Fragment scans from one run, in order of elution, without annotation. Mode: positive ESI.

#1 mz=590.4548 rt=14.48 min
mass = 207.1184 225.1273 267.1730 277.1605 285.1852 295.1706 296.1736 313.1800 314.1823 530.5253
int = 32 24 64 29 44 158 28 999 210 25

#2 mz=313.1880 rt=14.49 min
mass = 105.0701 107.0865 123.0422 123.0804 199.0845 199.1067 207.1201 237.1320 285.1825 295.1680
int = 666 681 510 972 538 648 749 654 559 999

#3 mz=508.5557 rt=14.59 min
mass = 88.0750 149.1366 168.0389 237.1269 471.4078 489.4178 490.4197 491.4248 506.3608
int = 203 66 132 61 104 999 647 164 138

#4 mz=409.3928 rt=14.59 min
mass = 95.0852 109.1011 123.1163 137.1319 149.1323 163.1483 191.1798 203.1786 219.2125 259.2429
int = 388 379 272 999 377 270 556 270 322 263

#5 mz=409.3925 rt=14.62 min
mass = 95.0843 109.1012 123.1160 137.1323 149.1342 191.1794 203.1798 205.1952 217.1942 219.2116
int = 419 465 318 999 295 458 327 342 394 445

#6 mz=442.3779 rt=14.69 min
mass = 137.1325 165.0916 166.0952 179.1079 191.1808 205.1231 205.1945 233.1549 425.3409 426.3418
int = 48 999 131 32 41 147 32 47 118 40

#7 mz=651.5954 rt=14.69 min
mass = 109.1013 123.1168 137.1332 191.1804 205.1983 229.2030 259.2439 271.2404 409.3828 410.3911
int = 90 68 148 55 72 44 110 100 999 163

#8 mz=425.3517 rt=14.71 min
mass = 95.0849 109.0994 137.1346 163.1490 165.0915 166.0937 191.1808 203.1055 205.1216 205.1939
int = 41 53 51 70 999 103 66 46 106 43

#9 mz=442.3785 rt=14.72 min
mass = 81.0690 137.1326 165.0915 166.0946 179.1068 191.1788 205.1232 205.1956 233.1528 425.3403
int = 39 59 999 111 37 39 166 38 37 103

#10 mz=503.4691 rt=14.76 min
mass = 109.1002 191.1801 205.1924 217.1969 407.3669 424.3681 425.3799 426.3818 467.3838 489.4135
int = 119 354 168 243 510 166 999 431 166 370

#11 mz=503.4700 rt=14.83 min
mass = 123.1165 191.1463 191.1806 231.2165 424.3629 425.3750 426.3792 467.3901 485.3817 489.4182
int = 64 370 86 90 999 460 105 65 102 437

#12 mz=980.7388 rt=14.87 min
mass = 261.2234 278.2478 782.6451 783.6461 784.6440 800.6525 801.6537 802.6497 803.6569 962.7102
int = 45 32 190 94 74 999 481 328 82 40

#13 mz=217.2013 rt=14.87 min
mass = 79.0541 109.1045 121.0982 123.1216 133.0958 135.1205 142.8655 161.1332 195.0071 217.1979
int = 58 186 78 136 74 52 54 139 98 999

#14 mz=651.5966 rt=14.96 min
mass = 137.1309 149.1327 151.1479 189.1631 203.1830 205.1994 229.1958 259.2433 409.3837 410.3854
int = 197 54 49 49 51 49 47 106 999 176

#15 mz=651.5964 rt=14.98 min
mass = 95.0850 109.1047 191.1790 205.1998 217.1968 259.2437 271.2428 289.1488 409.3813 410.3847
int = 71 68 71 63 73 120 68 76 999 220

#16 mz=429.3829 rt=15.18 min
mass = 109.1011 135.1159 177.1646 189.1641 191.1799 203.1814 205.1952 329.2875 411.3620 412.3633
int = 357 337 332 311 999 346 254 267 616 241

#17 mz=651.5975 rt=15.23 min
mass = 137.1311 151.1496 191.1813 217.1940 259.2384 271.2444 409.3833 410.3903 591.4318 592.4402
int = 137 89 76 109 81 93 999 171 223 123

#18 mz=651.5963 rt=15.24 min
mass = 95.0862 109.1005 137.1353 191.1804 205.1974 229.1926 259.2423 409.3844 410.3858 591.4345
int = 63 79 89 64 68 69 57 999 196 142

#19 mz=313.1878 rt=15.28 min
mass = 123.0804 163.1134 171.0811 191.1092 207.1158 211.1115 225.1272 267.1751 285.1879 295.1703
int = 332 264 286 297 372 411 394 705 260 999

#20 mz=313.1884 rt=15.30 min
mass = 123.0808 163.1124 191.1077 207.1186 211.1116 225.1276 267.1754 277.1577 285.1844 295.1703
int = 227 251 211 407 210 278 560 230 250 999

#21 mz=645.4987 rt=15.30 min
mass = 128.1509 133.0670 177.1216 189.1631 253.1062 267.1722 294.1376 313.1814 325.1972 362.2079
int = 124 124 244 118 158 406 118 999 344 122

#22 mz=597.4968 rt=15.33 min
mass = 190.1231 192.1383 262.1079 264.1244 265.1278 282.1345 283.1397 336.1808 338.1967 339.1989
int = 70 77 135 999 146 257 62 58 338 72

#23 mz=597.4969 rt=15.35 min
mass = 190.1234 192.1398 262.1074 264.1233 265.1284 282.1338 283.1358 336.1785 338.1961 339.1996
int = 50 101 139 999 165 302 54 50 434 86

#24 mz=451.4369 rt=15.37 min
mass = 109.1044 149.0356 177.1103 199.2051 239.1542 287.1937 376.3608 393.3702 435.3313 449.0472
int = 252 216 136 210 240 150 145 999 147 252

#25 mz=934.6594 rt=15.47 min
mass = 259.1698 471.2364 527.3006 581.2369 637.3010 693.3628 694.3659 749.4240 750.4266 805.4882
int = 222 261 533 162 371 610 233 999 453 284

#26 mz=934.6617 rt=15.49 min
mass = 471.2375 527.3007 581.2380 637.3001 693.3635 694.3651 731.4144 749.4266 750.4301 805.4868
int = 289 559 194 437 645 286 179 999 459 321

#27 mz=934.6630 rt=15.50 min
mass = 471.2387 527.3008 581.2380 637.3005 693.3635 694.3655 731.4146 749.4266 750.4297 805.4877
int = 250 527 175 401 658 278 184 999 454 301

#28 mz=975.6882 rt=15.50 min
mass = 205.1210 261.1799 381.2878 459.1739 497.2330 775.4049 796.6542 814.6661 815.6685 816.6674
int = 117 179 132 189 152 213 380 999 339 171

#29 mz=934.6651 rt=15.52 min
mass = 471.2389 527.3016 581.2396 637.3018 693.3649 694.3669 731.4150 749.4277 750.4298 805.4880
int = 184 394 137 315 506 218 153 999 367 253

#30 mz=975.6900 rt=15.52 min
mass = 97.1075 205.1235 278.2517 775.4272 796.6589 797.6772 798.6492 814.6667 815.6783 816.6620
int = 58 114 42 49 237 42 73 999 333 210

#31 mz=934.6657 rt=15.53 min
mass = 471.2393 527.3011 581.2385 637.3013 693.3641 694.3673 731.4167 749.4281 750.4304 805.4891
int = 184 379 139 299 511 222 156 999 368 261

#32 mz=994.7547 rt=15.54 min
mass = 261.2217 278.2491 796.6558 797.6620 798.6622 814.6677 815.6721 816.6683 817.6722 976.7247
int = 88 67 302 144 93 999 547 330 85 46

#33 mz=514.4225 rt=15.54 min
mass = 181.0503 182.0527 199.0612 200.0640 255.1240 256.1261 311.1860 367.2502 423.3118 497.3838
int = 738 98 999 89 816 119 195 102 47 119

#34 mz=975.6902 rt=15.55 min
mass = 205.1211 261.2221 278.2522 279.2365 381.2932 796.6569 797.6586 814.6705 815.6709 816.6721
int = 36 31 33 45 26 189 67 999 397 182

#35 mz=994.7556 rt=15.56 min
mass = 261.2214 278.2479 796.6607 797.6627 798.6547 814.6686 815.6727 816.6672 817.6675 976.7208
int = 61 47 248 140 95 999 515 346 75 40

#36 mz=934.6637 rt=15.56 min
mass = 471.2376 527.3004 528.3023 637.3004 693.3646 694.3663 731.4155 749.4258 750.4274 805.4874
int = 243 516 147 387 625 233 148 999 441 312

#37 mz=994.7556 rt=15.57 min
mass = 261.2214 278.2472 796.6595 797.6635 798.6546 814.6674 815.6715 816.6669 817.6689 976.7199
int = 41 41 260 114 66 999 511 354 84 47

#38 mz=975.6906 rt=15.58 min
mass = 81.0703 109.0988 278.2481 279.2336 382.2990 796.6503 797.6703 814.6655 815.6781 816.6639
int = 40 37 49 43 43 216 63 999 390 321

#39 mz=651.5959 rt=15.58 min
mass = 137.1333 151.1500 191.1765 203.1825 219.2148 257.2265 259.2398 271.2419 409.3813 410.3855
int = 69 46 132 59 62 58 115 68 999 217

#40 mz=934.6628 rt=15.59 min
mass = 471.2389 527.2999 528.2994 581.2341 637.2997 693.3630 694.3646 749.4261 750.4280 805.4898
int = 316 675 238 195 405 710 273 999 576 428

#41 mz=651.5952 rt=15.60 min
mass = 102.0886 109.0998 137.1309 179.1810 203.1792 205.1956 217.1960 259.2401 409.3833 410.3881
int = 43 88 127 58 72 67 42 86 999 143

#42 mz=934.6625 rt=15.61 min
mass = 471.2368 527.2971 528.3028 637.2990 693.3613 694.3623 749.4243 750.4276 805.4868 806.4850
int = 168 418 140 304 456 193 999 521 343 179

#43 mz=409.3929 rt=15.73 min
mass = 95.0845 109.1007 123.1166 137.1316 149.1324 163.1474 191.1797 203.1801 205.1953 259.2419
int = 507 539 352 999 461 321 749 434 595 311

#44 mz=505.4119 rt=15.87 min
mass = 217.1228 245.1166 329.2525 357.2432 375.2517 409.3799 427.3920 487.3801 489.4145 490.4180
int = 178 270 217 133 232 137 126 294 999 326

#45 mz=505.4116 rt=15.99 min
mass = 191.1414 301.2187 329.2495 357.2407 471.4106 487.3812 489.4156 489.4886 490.4143 491.4148
int = 47 102 50 47 49 86 999 50 299 51

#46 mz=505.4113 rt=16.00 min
mass = 191.1419 227.1102 245.1204 301.2160 329.2475 471.4033 487.3769 489.4152 490.4182 491.4111
int = 82 58 58 87 67 80 165 999 352 75

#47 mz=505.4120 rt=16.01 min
mass = 191.1450 227.1073 301.2193 329.2469 471.4080 472.4083 487.3781 489.4146 490.4181 491.4097
int = 78 66 83 75 66 42 103 999 313 80

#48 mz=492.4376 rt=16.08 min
mass = 171.0155 223.1190 239.1187 457.3881 458.3881 474.4132 475.3996 476.4021 477.4006 490.3165
int = 48 24 24 83 37 26 999 427 121 61

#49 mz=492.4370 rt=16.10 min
mass = 171.0159 223.1194 239.1124 457.3871 458.3869 474.4176 475.3994 476.4013 477.4000 490.3177
int = 40 32 42 92 38 24 999 392 110 29

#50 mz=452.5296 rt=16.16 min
mass = 177.1113 450.3780
int = 26 999

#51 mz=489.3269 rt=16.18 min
mass = 81.0691 109.1000 123.1159 137.1331 149.1314 163.1471 177.1640 459.3040 461.3032 475.3987
int = 393 275 331 452 331 321 240 393 263 999

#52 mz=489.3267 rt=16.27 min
mass = 123.1165 202.1665 205.1951 217.1997 409.3815 427.3844 457.3850 459.3120 475.3998 487.2071
int = 201 78 115 82 86 87 171 112 999 80

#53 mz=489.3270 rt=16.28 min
mass = 107.0850 191.1814 203.1821 237.1319 411.3852 459.3035 475.4002 475.4589
int = 83 127 83 103 83 165 999 102

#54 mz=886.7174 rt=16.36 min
mass = 688.6207 689.6243 706.6320 707.6379 708.6375 868.6833 869.6813
int = 141 81 999 475 112 160 81

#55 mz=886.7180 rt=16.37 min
mass = 688.6235 689.6263 706.6335 707.6365 708.6384 868.6824 869.6861 870.6953
int = 174 78 999 498 105 162 88 21

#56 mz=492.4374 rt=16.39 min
mass = 223.1194 457.3892 458.3881 474.4173 475.3984 476.4026 477.4001 478.4023 490.3202 490.4122
int = 24 91 33 29 999 401 120 30 85 22

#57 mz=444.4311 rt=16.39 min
mass = 109.1005 137.1326 149.1327 189.1633 191.1801 203.1805 217.1958 409.3827 410.3856 427.3938
int = 146 222 145 171 334 168 161 999 338 268

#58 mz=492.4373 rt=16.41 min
mass = 171.0157 223.1166 457.3857 458.3903 475.3994 476.4014 477.4001 490.3169 490.4205
int = 39 22 88 32 999 354 116 39 20

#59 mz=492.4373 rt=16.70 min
mass = 171.0141 223.1203 239.1140 457.3840 458.3876 474.4173 475.3994 476.4005 477.4005 490.4160
int = 27 34 27 83 36 45 999 385 120 34

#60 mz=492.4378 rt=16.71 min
mass = 171.0126 223.1178 457.3864 458.3906 474.4127 475.3997 475.4799 476.4025 477.4009 490.4132
int = 37 33 69 43 28 999 27 360 142 29

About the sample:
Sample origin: Euphorbia horrida
Acquired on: Maxis II q-TOF
Preparation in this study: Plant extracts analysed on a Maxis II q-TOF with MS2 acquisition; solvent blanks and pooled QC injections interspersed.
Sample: material: stem
Study: Various plant parts
Accession: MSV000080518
